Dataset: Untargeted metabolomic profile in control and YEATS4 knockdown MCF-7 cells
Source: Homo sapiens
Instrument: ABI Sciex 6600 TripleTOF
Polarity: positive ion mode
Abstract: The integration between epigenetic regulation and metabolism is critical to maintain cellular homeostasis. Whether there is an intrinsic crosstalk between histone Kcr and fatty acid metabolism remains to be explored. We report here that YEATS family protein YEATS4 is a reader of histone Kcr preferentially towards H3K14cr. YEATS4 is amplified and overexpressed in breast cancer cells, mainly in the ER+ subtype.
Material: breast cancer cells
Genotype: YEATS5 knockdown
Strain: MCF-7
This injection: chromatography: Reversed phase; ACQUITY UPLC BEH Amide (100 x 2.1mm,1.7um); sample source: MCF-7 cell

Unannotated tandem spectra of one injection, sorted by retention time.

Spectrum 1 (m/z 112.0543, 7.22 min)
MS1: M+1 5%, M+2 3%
m/z:
40.021, 42.037, 43.029, 46.008, 47.015, 49.982, 52.022, 53.957, 54.904, 55.897, 56.022, 56.913, 67.032, 68.016, 69.048, 70.030, 71.025, 82.055, 83.027, 94.046, 95.027, 112.055
I:
6, 6, 6, 5, 5, 5, 13, 5, 5, 5, 5, 6, 19, 32, 13, 6, 6, 6, 6, 13, 100, 25

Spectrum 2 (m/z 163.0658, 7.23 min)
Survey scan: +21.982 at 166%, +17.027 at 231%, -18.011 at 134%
m/z:
43.018, 44.023, 45.033, 45.995, 50.001, 53.058, 54.020, 55.060, 57.977, 58.979, 59.984, 62.975, 63.896, 68.015, 68.889, 85.016, 92.053, 104.043, 117.048, 120.083, 136.062, 137.080
I:
43, 43, 50, 43, 50, 43, 50, 43, 43, 43, 43, 50, 43, 43, 43, 50, 50, 100, 50, 100, 100, 50

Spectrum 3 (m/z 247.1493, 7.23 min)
m/z:
70.065, 136.065, 148.066, 149.080
I:
16, 100, 11, 6

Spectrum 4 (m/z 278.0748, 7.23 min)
m/z:
69.038, 80.974, 84.044, 85.030, 97.030, 98.987, 109.032, 116.014, 127.045, 130.053, 131.057, 145.053
I:
7, 7, 14, 38, 23, 100, 6, 8, 12, 4, 7, 7

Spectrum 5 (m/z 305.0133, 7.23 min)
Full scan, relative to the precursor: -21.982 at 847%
m/z:
69.035, 70.067, 72.083, 80.976, 84.046, 85.034, 88.038, 97.026, 98.989, 102.060, 110.069, 112.021, 124.940, 130.055, 142.952, 150.062, 158.057, 170.058, 184.079, 232.116, 270.090, 287.008
I:
6, 19, 19, 6, 26, 26, 6, 13, 48, 6, 6, 6, 13, 19, 100, 19, 13, 13, 13, 13, 26, 13

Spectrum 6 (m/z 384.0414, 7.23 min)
m/z:
60.927, 70.069, 80.051, 86.096, 95.023, 97.031, 102.062, 110.070, 112.053, 117.068, 123.056, 130.056, 136.060, 142.955, 153.095, 165.059, 172.023, 176.119, 180.990, 254.985, 268.040, 270.009
I:
4, 4, 4, 4, 4, 8, 4, 4, 100, 4, 8, 4, 8, 4, 4, 4, 8, 4, 8, 8, 8, 28

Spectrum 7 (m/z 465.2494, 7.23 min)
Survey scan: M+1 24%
m/z:
59.066, 86.104, 102.065, 118.091, 130.067, 133.067, 136.064, 158.091, 172.027, 186.073, 203.103, 204.094, 244.162, 245.129, 246.791, 247.096, 251.989, 261.214, 262.160, 293.136, 447.194, 465.255
I:
6, 6, 6, 6, 6, 6, 6, 6, 6, 6, 6, 22, 6, 11, 6, 11, 6, 6, 68, 6, 11, 100

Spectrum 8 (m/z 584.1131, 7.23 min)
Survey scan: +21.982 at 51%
m/z:
97.035, 112.055, 177.038, 231.051, 245.081, 262.162, 324.065, 405.029, 465.258, 492.139
I:
5, 100, 5, 5, 5, 5, 50, 5, 5, 5

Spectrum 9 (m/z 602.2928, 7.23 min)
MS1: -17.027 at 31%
m/z:
97.028, 112.053, 136.031, 165.132, 177.910, 217.090, 223.015, 227.073, 249.006, 255.030, 269.173, 274.100, 277.115, 278.999, 301.123, 324.086, 325.053, 326.184, 374.167, 408.243, 423.052, 558.712
I:
40, 80, 20, 20, 20, 20, 20, 40, 20, 20, 20, 20, 40, 20, 20, 40, 80, 20, 100, 40, 40, 40

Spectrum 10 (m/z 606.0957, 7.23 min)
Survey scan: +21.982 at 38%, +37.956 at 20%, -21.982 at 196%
m/z:
346.057, 444.029, 588.102
I:
100, 7, 7

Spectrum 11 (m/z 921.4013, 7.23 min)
m/z:
70.064, 86.103, 91.101, 102.065, 130.059, 159.100, 169.101, 186.096, 204.088, 242.155, 328.179, 346.065, 350.185, 351.048, 351.200, 352.191, 366.171, 405.284, 421.216, 605.999, 748.046, 915.509
I:
50, 25, 25, 25, 25, 50, 75, 25, 25, 25, 25, 100, 75, 25, 50, 25, 25, 25, 50, 50, 50, 50

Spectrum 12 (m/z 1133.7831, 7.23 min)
m/z:
226.130, 272.172, 273.173, 297.173, 371.169, 389.193, 470.240, 471.249, 488.250, 489.253, 497.291, 498.291, 519.711, 568.326, 569.352, 699.402, 927.514, 1131.194, 1131.340, 1131.496, 1131.652, 1131.766
I:
28, 77, 21, 21, 14, 14, 56, 14, 59, 28, 100, 37, 14, 93, 28, 21, 36, 36, 28, 71, 21, 36

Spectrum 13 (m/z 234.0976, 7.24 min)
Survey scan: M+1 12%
m/z:
56.050, 80.051, 83.040, 84.047, 123.059
I:
5, 8, 5, 13, 100

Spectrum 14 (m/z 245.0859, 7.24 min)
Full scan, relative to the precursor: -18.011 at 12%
m/z:
57.036, 70.068, 80.051, 84.046, 106.029, 114.037, 123.059, 142.039
I:
5, 5, 7, 13, 5, 7, 100, 9

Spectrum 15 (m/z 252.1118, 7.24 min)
m/z:
41.041, 43.018, 44.039, 56.052, 57.036, 59.062, 83.037, 84.046, 85.026, 87.032, 94.069, 98.058, 99.060, 104.108, 112.043, 123.058, 130.051, 131.057, 136.067, 138.092, 155.120, 216.099
I:
12, 12, 12, 12, 12, 12, 49, 61, 24, 24, 24, 24, 24, 24, 24, 100, 24, 24, 24, 24, 24, 24

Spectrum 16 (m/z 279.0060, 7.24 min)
m/z:
57.071, 84.047, 98.987, 130.054, 149.027, 201.049
I:
20, 5, 9, 5, 100, 17

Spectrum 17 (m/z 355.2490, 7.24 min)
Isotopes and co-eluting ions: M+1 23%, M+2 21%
m/z:
84.083, 95.027, 97.032, 112.055, 141.021, 177.037, 204.040, 287.911, 355.249
I:
45, 11, 6, 100, 4, 4, 6, 4, 4

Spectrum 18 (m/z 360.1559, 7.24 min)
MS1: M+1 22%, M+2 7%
m/z:
69.035, 70.067, 71.926, 72.058, 76.077, 84.085, 85.029, 97.028, 102.062, 104.049, 115.077, 116.053, 122.084, 126.052, 130.096, 141.108, 157.166, 181.103, 185.099, 213.095, 217.083, 245.175
I:
9, 100, 5, 5, 5, 9, 5, 5, 5, 5, 5, 5, 5, 5, 5, 5, 5, 9, 14, 14, 9, 9

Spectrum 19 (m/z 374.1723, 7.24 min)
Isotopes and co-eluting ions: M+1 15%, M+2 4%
m/z:
70.067, 84.047, 199.115, 227.109, 241.088, 259.103, 277.114
I:
100, 6, 36, 16, 9, 27, 5

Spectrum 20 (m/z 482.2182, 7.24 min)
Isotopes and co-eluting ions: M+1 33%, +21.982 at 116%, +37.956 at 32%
m/z:
70.069, 75.047, 84.049, 123.064, 124.062, 126.058, 129.103, 133.069, 138.061, 168.074, 186.079, 191.108, 199.113, 203.855, 204.092, 222.042, 241.090, 318.149, 336.152, 362.020, 447.991, 465.989
I:
38, 13, 13, 13, 25, 50, 13, 38, 13, 13, 25, 13, 25, 13, 100, 13, 25, 25, 25, 38, 25, 25

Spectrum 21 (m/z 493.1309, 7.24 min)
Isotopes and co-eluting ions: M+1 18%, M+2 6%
m/z:
72.083, 112.055, 170.062, 260.088, 324.068
I:
29, 23, 100, 7, 11

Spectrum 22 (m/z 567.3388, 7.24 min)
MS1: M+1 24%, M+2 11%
m/z:
112.052, 129.104, 170.064, 177.039, 195.120, 209.073, 213.126, 231.044, 258.158, 310.191, 323.218, 337.197, 355.215, 420.097, 421.117, 438.290, 452.284, 550.160, 562.031, 567.338
I:
4, 6, 8, 4, 4, 4, 6, 4, 4, 100, 4, 10, 12, 4, 4, 4, 4, 4, 4, 69

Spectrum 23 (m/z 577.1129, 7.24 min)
m/z:
72.082, 118.834, 170.060, 192.085, 195.126, 203.025, 230.026, 249.088, 250.105, 252.098, 270.087, 274.088, 283.169, 287.025, 294.849, 301.154, 310.191, 328.011, 379.064, 541.254, 567.338, 577.117
I:
100, 9, 19, 9, 9, 9, 9, 9, 19, 19, 9, 9, 9, 9, 9, 9, 47, 28, 19, 19, 38, 28

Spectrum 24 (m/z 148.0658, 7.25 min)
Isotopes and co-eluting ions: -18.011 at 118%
m/z:
41.039, 56.053, 64.929, 84.047, 85.052, 106.908
I:
5, 6, 5, 100, 11, 6

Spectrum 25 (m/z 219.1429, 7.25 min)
m/z:
52.920, 56.053, 57.052, 58.064, 62.084, 67.059, 69.918, 70.065, 72.084, 78.971, 84.083, 85.048, 86.035, 94.882, 96.034, 98.979, 105.023, 105.880, 110.064, 120.971, 122.063, 130.088
I:
7, 7, 7, 7, 7, 7, 7, 14, 7, 7, 100, 14, 7, 7, 7, 21, 7, 7, 14, 7, 7, 14

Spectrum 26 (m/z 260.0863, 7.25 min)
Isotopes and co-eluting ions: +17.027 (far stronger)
m/z:
50.967, 51.930, 57.034, 60.084, 64.054, 67.055, 70.064, 71.064, 76.953, 81.034, 84.083, 85.028, 86.096, 92.098, 97.032, 98.976, 99.984, 104.112, 105.118, 127.040, 136.929, 208.109
I:
12, 12, 12, 12, 12, 23, 12, 12, 12, 12, 23, 12, 12, 12, 12, 100, 12, 12, 12, 23, 23, 23

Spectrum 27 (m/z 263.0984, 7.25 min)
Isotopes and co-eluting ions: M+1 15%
m/z:
46.028, 56.052, 70.029, 74.023, 84.046, 85.087, 86.096, 87.099, 88.041, 98.989, 102.059, 116.038, 130.053, 134.051, 136.046, 139.054, 148.068, 181.066, 182.060, 185.062, 185.974
I:
7, 11, 11, 15, 100, 7, 7, 7, 31, 7, 15, 15, 11, 23, 11, 7, 11, 11, 7, 7, 7

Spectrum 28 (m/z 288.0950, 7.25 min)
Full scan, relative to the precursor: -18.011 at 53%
m/z:
70.069, 72.084, 81.035, 83.090, 84.047, 85.029, 92.130, 93.044, 96.049, 97.032, 98.979, 102.057, 105.141, 110.073, 112.116, 116.072, 119.081, 130.053, 148.063, 156.085, 157.043, 185.041
I:
12, 24, 12, 12, 98, 24, 12, 12, 12, 12, 12, 36, 12, 59, 24, 12, 12, 100, 36, 59, 12, 24

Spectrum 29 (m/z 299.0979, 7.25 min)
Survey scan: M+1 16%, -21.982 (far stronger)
m/z:
70.047, 73.940, 83.064, 84.060, 98.012, 98.976, 118.924, 136.067, 136.940, 137.065, 147.119, 150.108, 152.034, 152.994, 154.081, 156.081, 162.079, 166.139, 175.106, 179.080, 194.126, 197.216
I:
33, 33, 33, 33, 33, 33, 33, 33, 67, 67, 33, 67, 100, 33, 33, 67, 33, 67, 67, 33, 33, 33

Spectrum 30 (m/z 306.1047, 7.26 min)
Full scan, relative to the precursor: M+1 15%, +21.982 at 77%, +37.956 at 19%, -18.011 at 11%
m/z:
70.030, 74.005, 76.042, 82.034, 84.048, 85.042, 88.040, 102.059, 113.036, 113.140, 129.143, 130.053, 131.047, 136.044, 140.021, 148.063, 154.056, 177.036, 179.057, 181.067, 185.064, 197.064
I:
22, 7, 14, 7, 23, 14, 66, 28, 7, 7, 7, 100, 42, 18, 7, 53, 7, 24, 11, 11, 57, 11

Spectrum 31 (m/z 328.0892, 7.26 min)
m/z:
57.071, 70.068, 84.046, 110.073, 124.040, 126.049, 127.081, 128.011, 130.053, 136.021, 138.058, 148.063, 152.038, 156.027, 170.051, 180.072, 185.066, 199.034, 231.106, 265.034, 285.071, 311.075
I:
32, 32, 48, 32, 16, 16, 32, 16, 32, 16, 32, 32, 32, 32, 32, 32, 32, 100, 32, 32, 65, 32

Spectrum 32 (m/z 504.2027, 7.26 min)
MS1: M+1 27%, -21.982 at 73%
m/z:
104.056, 126.981, 129.106, 136.065, 175.013, 188.013, 195.122, 213.237, 222.872, 227.079, 229.110, 230.069, 237.088, 243.098, 246.157, 254.092, 261.064, 265.112, 289.105, 310.183, 389.164, 504.202
I:
10, 5, 5, 10, 5, 5, 5, 5, 5, 5, 5, 5, 5, 10, 5, 5, 5, 5, 10, 10, 20, 100

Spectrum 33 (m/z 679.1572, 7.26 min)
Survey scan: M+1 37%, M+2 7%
m/z:
42.009, 86.096, 120.064, 123.056, 136.070, 143.170, 155.089, 221.123, 235.084, 316.135, 348.081, 387.165, 388.186, 428.062, 487.240, 500.086, 504.196, 519.258, 539.095, 540.071, 662.121, 667.124
I:
7, 15, 15, 15, 29, 7, 7, 22, 15, 22, 100, 29, 15, 75, 15, 51, 15, 15, 37, 70, 42, 15

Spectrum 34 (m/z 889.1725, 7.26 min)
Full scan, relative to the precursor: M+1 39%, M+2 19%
m/z:
209.099, 210.129, 252.305, 259.266, 266.026, 305.010, 305.953, 306.984, 348.081, 377.220, 428.047, 469.542, 524.083, 540.077, 542.107, 628.075, 629.068, 669.879, 678.926, 679.160, 679.417, 889.166
I:
9, 9, 9, 9, 9, 9, 9, 9, 26, 17, 26, 17, 26, 17, 100, 17, 17, 17, 17, 17, 17, 26

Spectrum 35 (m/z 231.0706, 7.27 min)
m/z:
43.033, 53.041, 70.068, 84.049, 94.067, 98.989, 116.068, 119.944, 125.949, 126.145, 138.972, 143.085, 148.130, 150.062, 162.127, 165.979, 166.839, 200.773, 213.112, 213.999, 222.893, 223.101
I:
33, 33, 100, 67, 33, 33, 33, 33, 33, 33, 33, 33, 33, 33, 33, 33, 33, 33, 33, 33, 67, 67

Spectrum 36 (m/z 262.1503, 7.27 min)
m/z:
56.051, 60.084, 71.075, 84.083, 86.099, 88.040, 98.984, 101.108, 129.106, 140.946, 142.039, 158.961, 166.964, 181.100, 184.969, 202.983
I:
5, 8, 8, 100, 58, 5, 10, 5, 5, 5, 8, 14, 8, 5, 98, 5

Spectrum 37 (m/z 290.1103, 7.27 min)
m/z:
70.065, 72.081, 76.039, 84.044, 85.028, 86.096, 97.033, 110.077, 112.090, 114.062, 130.058, 157.054, 170.064, 175.128, 184.971, 187.056, 231.106, 273.131
I:
20, 100, 12, 12, 12, 8, 8, 8, 8, 8, 8, 8, 26, 8, 12, 8, 8, 8

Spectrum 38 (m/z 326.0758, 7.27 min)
m/z:
44.050, 57.075, 59.051, 66.999, 70.030, 72.085, 73.085, 78.990, 97.031, 98.033, 111.082, 112.052, 113.058, 114.059, 119.913, 143.076, 156.083, 157.089, 170.064, 171.066, 183.116, 194.114
I:
8, 8, 8, 8, 8, 31, 31, 8, 31, 48, 16, 100, 24, 31, 16, 16, 16, 16, 16, 24, 16, 16

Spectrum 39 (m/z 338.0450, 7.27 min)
m/z:
46.067, 53.963, 60.045, 70.068, 72.082, 85.042, 96.082, 104.112, 112.052, 116.074, 123.062, 126.074, 126.999, 136.074, 138.997, 154.093, 179.055, 182.084, 183.087, 184.077, 186.075, 204.044
I:
33, 33, 33, 33, 67, 33, 33, 33, 33, 67, 33, 67, 33, 33, 33, 33, 33, 33, 33, 67, 33, 100

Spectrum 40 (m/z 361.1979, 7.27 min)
m/z:
70.065, 116.074, 123.059, 129.079, 130.101, 132.077, 133.101, 134.037, 136.072, 139.088, 141.078, 159.078, 173.103, 175.130, 178.094, 198.947, 237.099, 253.081, 254.126, 269.134, 296.110, 361.202
I:
40, 40, 40, 20, 20, 20, 20, 20, 60, 20, 20, 80, 40, 40, 40, 80, 40, 40, 100, 40, 40, 40

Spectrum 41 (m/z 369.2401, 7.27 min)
m/z:
40.943, 59.050, 70.068, 74.099, 84.046, 98.135, 103.934, 110.074, 112.056, 118.090, 134.030, 140.136, 152.138, 156.081, 157.112, 195.120, 213.134, 254.159, 272.174, 352.207, 361.202, 369.238
I:
25, 25, 50, 25, 25, 25, 25, 50, 75, 25, 50, 25, 25, 25, 50, 75, 75, 50, 50, 75, 50, 100

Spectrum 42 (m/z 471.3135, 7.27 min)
m/z:
70.065, 72.081, 112.053, 128.076, 130.055, 136.069, 143.165, 144.053, 145.055, 147.076, 186.092, 193.115, 195.992, 208.070, 225.091, 255.106, 259.097, 273.124, 291.130, 372.241, 374.185, 435.183
I:
21, 100, 14, 7, 7, 14, 7, 7, 7, 7, 7, 7, 7, 21, 42, 14, 14, 14, 14, 14, 14, 14

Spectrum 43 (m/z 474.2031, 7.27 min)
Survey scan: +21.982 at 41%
m/z:
70.064, 74.065, 123.061, 127.087, 128.073, 129.074, 136.069, 143.083, 147.115, 155.089, 161.095, 171.082, 181.103, 184.077, 189.093, 212.110, 228.116, 244.098, 352.212, 380.727, 443.750, 456.250
I:
95, 57, 38, 76, 19, 19, 19, 57, 38, 38, 100, 38, 38, 38, 38, 38, 38, 38, 76, 57, 38, 38

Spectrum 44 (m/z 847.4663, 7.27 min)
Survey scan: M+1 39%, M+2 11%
m/z:
70.065, 352.204, 572.724, 760.423, 762.886, 847.463
I:
1, 1, 1, 1, 1, 100

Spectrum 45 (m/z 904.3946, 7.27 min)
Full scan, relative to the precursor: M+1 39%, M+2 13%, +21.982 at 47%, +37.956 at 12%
m/z:
100.943, 184.056, 185.154, 187.991, 204.098, 207.803, 217.011, 248.128, 265.710, 283.907, 292.109, 318.849, 329.762, 330.812, 421.233, 433.209, 451.221, 613.282, 644.106, 657.259, 847.471, 904.401
I:
4, 4, 4, 4, 4, 4, 4, 23, 4, 4, 13, 4, 4, 4, 4, 8, 100, 21, 8, 30, 87, 39

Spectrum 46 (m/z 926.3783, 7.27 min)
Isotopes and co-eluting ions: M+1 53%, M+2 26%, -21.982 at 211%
m/z:
47.918, 86.081, 185.091, 190.067, 285.931, 302.893, 319.156, 328.098, 384.846, 433.204, 451.230, 472.317, 501.750, 535.492, 543.253, 546.790, 571.298, 604.049, 635.259, 657.281, 904.384, 926.379
I:
5, 5, 5, 5, 5, 5, 5, 5, 5, 5, 10, 5, 5, 5, 5, 5, 5, 5, 10, 15, 15, 100

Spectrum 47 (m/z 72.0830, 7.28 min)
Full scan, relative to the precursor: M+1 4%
m/z:
42.036, 42.985, 44.051, 46.001, 46.955, 50.591, 51.007, 54.040, 54.927, 56.030, 57.060, 57.818, 58.366, 58.530, 58.811, 59.022, 59.357, 59.491, 60.000, 62.467, 70.067, 72.082
I:
100, 43, 43, 43, 43, 50, 43, 43, 43, 50, 43, 50, 43, 43, 43, 43, 43, 43, 43, 100, 100, 100

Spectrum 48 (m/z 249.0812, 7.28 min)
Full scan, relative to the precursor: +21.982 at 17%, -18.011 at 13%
m/z:
43.018, 45.033, 58.994, 67.053, 70.031, 71.074, 72.081, 73.085, 74.027, 84.083, 84.905, 86.099, 88.041, 99.056, 116.039, 124.042, 126.024, 134.048, 143.046, 150.024, 168.043, 171.046
I:
16, 8, 8, 8, 40, 8, 40, 32, 16, 8, 8, 8, 100, 16, 16, 24, 32, 24, 32, 40, 16, 16

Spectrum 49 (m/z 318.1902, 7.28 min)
m/z:
46.064, 70.068, 71.062, 84.086, 85.967, 88.045, 88.920, 110.072, 111.056, 112.090, 113.049, 115.089, 115.893, 116.039, 120.095, 129.104, 158.091, 203.158, 248.135, 251.028, 273.163, 301.172
I:
52, 52, 52, 35, 35, 35, 17, 35, 17, 17, 17, 35, 17, 35, 17, 52, 35, 100, 35, 35, 52, 35

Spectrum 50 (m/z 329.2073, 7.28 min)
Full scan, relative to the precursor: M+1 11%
m/z:
60.057, 70.068, 98.986, 112.092, 114.107, 115.091, 116.074, 127.091, 130.101, 140.085, 152.083, 155.087, 158.098, 175.124, 208.154, 213.131, 215.123, 250.176, 255.158, 293.184, 312.182, 329.209
I:
15, 89, 20, 13, 17, 10, 29, 72, 6, 6, 9, 24, 23, 100, 8, 9, 28, 6, 33, 7, 21, 58

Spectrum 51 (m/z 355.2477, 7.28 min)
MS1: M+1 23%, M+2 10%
m/z:
60.054, 70.067, 84.084, 110.076, 114.104, 116.074, 119.987, 123.055, 127.096, 128.112, 155.084, 158.095, 163.042, 175.128, 204.040, 215.125, 227.147, 254.175, 255.162, 312.172, 329.206, 355.250
I:
9, 9, 100, 5, 5, 5, 5, 5, 9, 5, 14, 9, 9, 23, 18, 9, 9, 9, 18, 9, 24, 14

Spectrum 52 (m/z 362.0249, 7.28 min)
m/z:
111.060, 123.064, 136.067, 147.092, 152.038, 167.053, 177.066, 182.088, 184.074, 195.087, 196.081, 221.059, 228.979, 233.037, 247.985, 251.066, 252.105, 278.086, 279.069, 280.108, 287.044, 296.096
I:
23, 35, 23, 35, 89, 23, 23, 23, 23, 100, 23, 75, 23, 23, 23, 23, 23, 46, 23, 23, 35, 58

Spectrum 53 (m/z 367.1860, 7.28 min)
m/z:
60.060, 84.082, 102.060, 112.052, 113.137, 116.076, 128.072, 129.098, 130.032, 142.093, 145.104, 147.081, 152.038, 154.067, 155.098, 156.097, 162.024, 168.008, 176.149, 190.094, 205.123, 244.169
I:
20, 20, 20, 20, 20, 20, 40, 20, 20, 20, 20, 20, 40, 20, 20, 20, 20, 40, 100, 40, 80, 60

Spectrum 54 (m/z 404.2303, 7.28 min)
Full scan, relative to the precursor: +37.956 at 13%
m/z:
65.020, 70.062, 78.081, 84.084, 101.102, 104.117, 112.092, 123.077, 127.083, 129.104, 130.092, 147.117, 150.062, 212.112, 230.114, 240.114, 258.161, 321.888, 363.005, 386.224, 387.208, 404.235
I:
20, 20, 20, 60, 20, 20, 20, 20, 20, 80, 80, 40, 20, 80, 40, 40, 60, 40, 60, 100, 60, 80

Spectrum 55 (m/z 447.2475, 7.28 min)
m/z:
58.031, 70.064, 71.089, 84.083, 85.107, 112.052, 113.039, 118.858, 124.025, 129.106, 145.045, 147.114, 149.031, 155.918, 156.088, 184.085, 199.120, 386.224, 403.230, 429.238, 430.220, 447.242
I:
10, 20, 30, 20, 20, 68, 10, 10, 20, 20, 10, 10, 30, 10, 10, 20, 20, 20, 20, 20, 20, 100

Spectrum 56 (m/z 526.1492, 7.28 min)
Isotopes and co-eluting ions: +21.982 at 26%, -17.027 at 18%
m/z:
70.068, 165.994, 169.138, 179.054, 185.133, 205.015, 211.020, 213.233, 219.047, 230.250, 231.053, 235.030, 236.919, 249.807, 257.085, 259.038, 261.066, 305.033, 380.067, 397.093, 434.088, 451.126
I:
40, 20, 20, 20, 20, 20, 40, 40, 20, 20, 40, 40, 20, 20, 20, 20, 20, 100, 40, 100, 40, 40

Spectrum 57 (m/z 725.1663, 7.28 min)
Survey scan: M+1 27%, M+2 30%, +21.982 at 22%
m/z:
70.067, 77.105, 86.100, 122.899, 125.003, 152.060, 164.942, 166.139, 176.184, 184.083, 185.137, 190.794, 197.924, 212.212, 237.023, 243.105, 267.868, 320.023, 322.686, 342.704, 386.063, 725.169
I:
10, 10, 20, 10, 20, 10, 10, 10, 10, 100, 10, 10, 10, 10, 10, 10, 10, 10, 10, 10, 20, 29

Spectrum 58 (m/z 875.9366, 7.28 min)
m/z:
82.879, 86.099, 141.984, 171.130, 184.077, 184.182, 210.025, 233.093, 259.162, 263.935, 334.778, 357.236, 359.884, 363.825, 385.103, 386.061, 389.196, 410.185, 418.501, 552.359, 725.302, 875.937
I:
20, 20, 20, 20, 40, 20, 20, 20, 20, 20, 40, 20, 20, 20, 20, 20, 20, 20, 20, 40, 40, 100

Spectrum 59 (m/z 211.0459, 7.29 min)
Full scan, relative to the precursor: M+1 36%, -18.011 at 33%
m/z:
40.034, 41.946, 46.036, 47.069, 49.998, 50.925, 59.053, 80.051, 82.050, 96.092, 108.022, 148.048, 148.900, 149.051, 151.114, 154.126, 155.830, 168.127, 171.086, 183.127, 184.093, 193.098
I:
50, 43, 43, 43, 43, 43, 50, 100, 50, 50, 50, 50, 43, 43, 43, 43, 43, 50, 50, 50, 100, 50

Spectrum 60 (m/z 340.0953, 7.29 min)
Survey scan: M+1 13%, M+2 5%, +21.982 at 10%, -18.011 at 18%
m/z:
44.051, 76.041, 84.046, 85.043, 99.062, 113.037, 123.058, 130.053, 131.050, 136.064, 136.936, 145.069, 153.071, 155.087, 173.099, 181.070, 182.073, 193.035, 196.958, 199.080, 256.102, 257.088
I:
6, 6, 42, 25, 6, 13, 6, 48, 100, 11, 6, 9, 9, 41, 6, 50, 10, 30, 10, 27, 18, 6

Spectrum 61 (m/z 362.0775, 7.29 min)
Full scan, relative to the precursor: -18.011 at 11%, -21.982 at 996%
m/z:
70.068, 84.044, 113.040, 130.055, 131.054, 147.088, 152.038, 155.091, 177.070, 181.077, 191.054, 193.033, 195.085, 196.954, 199.080, 221.063, 223.082, 229.977, 233.024, 251.082, 278.079, 296.106
I:
37, 25, 25, 25, 49, 37, 100, 25, 37, 25, 25, 25, 75, 25, 25, 62, 25, 25, 25, 25, 37, 62

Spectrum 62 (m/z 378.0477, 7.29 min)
m/z:
97.033, 110.075, 112.055, 120.067, 122.078, 135.087, 136.067, 145.184, 145.945, 148.061, 152.038, 156.050, 166.083, 168.005, 177.073, 179.112, 185.030, 188.053, 188.958, 195.044, 278.082, 312.058
I:
67, 67, 67, 67, 67, 100, 100, 33, 33, 33, 67, 33, 67, 33, 67, 100, 33, 33, 33, 33, 67, 67

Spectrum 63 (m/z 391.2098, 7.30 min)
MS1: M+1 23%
m/z:
57.071, 70.067, 71.088, 102.062, 115.091, 130.055, 138.060, 147.114, 148.065, 149.027, 152.076, 157.107, 167.037, 187.081, 207.111, 209.106, 227.122, 240.160, 244.160, 262.160, 287.149, 327.142
I:
23, 23, 23, 23, 23, 11, 11, 11, 23, 100, 11, 11, 23, 23, 23, 23, 74, 23, 34, 96, 34, 23
